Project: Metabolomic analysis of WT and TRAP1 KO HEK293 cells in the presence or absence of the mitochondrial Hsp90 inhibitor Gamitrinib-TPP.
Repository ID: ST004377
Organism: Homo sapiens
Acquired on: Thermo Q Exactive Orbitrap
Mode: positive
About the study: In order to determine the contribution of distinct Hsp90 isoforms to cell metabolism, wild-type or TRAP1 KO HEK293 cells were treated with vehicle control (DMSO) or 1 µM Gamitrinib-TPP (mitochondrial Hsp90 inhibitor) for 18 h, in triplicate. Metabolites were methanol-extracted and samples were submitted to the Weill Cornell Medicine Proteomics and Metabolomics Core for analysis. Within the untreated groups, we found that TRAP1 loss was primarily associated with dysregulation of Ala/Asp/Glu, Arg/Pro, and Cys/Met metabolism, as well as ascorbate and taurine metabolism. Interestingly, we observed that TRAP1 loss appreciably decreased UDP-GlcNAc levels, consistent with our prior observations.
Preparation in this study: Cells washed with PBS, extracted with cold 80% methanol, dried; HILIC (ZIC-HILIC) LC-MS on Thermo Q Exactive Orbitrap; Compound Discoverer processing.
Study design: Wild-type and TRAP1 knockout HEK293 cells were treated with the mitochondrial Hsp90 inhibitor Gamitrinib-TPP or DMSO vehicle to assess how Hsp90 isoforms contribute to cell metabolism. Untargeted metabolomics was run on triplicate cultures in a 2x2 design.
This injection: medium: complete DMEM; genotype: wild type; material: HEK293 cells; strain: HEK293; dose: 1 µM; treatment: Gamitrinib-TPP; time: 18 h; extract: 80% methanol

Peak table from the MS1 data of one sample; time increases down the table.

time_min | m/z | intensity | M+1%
17.54 | 422.036 | 1.5e4 | -
17.59 | 186.113 | 2.0e4 | -
17.68 | 105.074 | 2.3e4 | -
17.68 | 145.134 | 1.6e4 | -
17.68 | 223.058 | 1.6e4 | -
17.70 | 107.070 | 2.0e4 | -
17.70 | 284.960 | 2.0e4 | -
17.74 | 242.907 | 4.7e4 | -
17.74 | 298.903 | 3.6e4 | -
17.79 | 320.884 | 2.1e4 | -
17.81 | 164.930 | 2.7e5 | -
17.83 | 108.057 | 1.5e4 | -
17.85 | 309.095 | 2.0e4 | -
17.87 | 321.222 | 2.0e4 | -
17.90 | 222.005 | 3.8e4 | -
17.90 | 380.894 | 1.9e4 | -
17.96 | 341.919 | 1.5e4 | -
17.98 | 320.218 | 1.2e5 | -
17.98 | 234.077 | 8.9e4 | -
17.98 | 152.128 | 2.4e4 | -
18.01 | 537.166 | 1.5e4 | -
18.03 | 261.952 | 4.5e4 | -
18.03 | 142.086 | 3.4e4 | -
18.03 | 236.899 | 3.0e4 | -
18.05 | 127.087 | 3.9e4 | -
18.05 | 126.066 | 3.5e4 | -
18.09 | 121.086 | 3.0e4 | -
18.12 | 151.087 | 2.6e4 | -
18.14 | 103.131 | 2.5e4 | -
18.14 | 287.948 | 2.2e4 | -
18.16 | 96.056 | 3.4e4 | -
18.16 | 424.858 | 2.9e4 | -
18.16 | 337.934 | 1.7e4 | -
18.18 | 140.107 | 4.8e4 | -
18.18 | 152.107 | 1.4e4 | -
18.20 | 159.113 | 3.7e4 | -
18.20 | 114.096 | 1.5e4 | -
18.23 | 74.096 | 2.3e5 | -
18.25 | 246.922 | 4.8e4 | -
18.25 | 164.136 | 3.1e4 | -
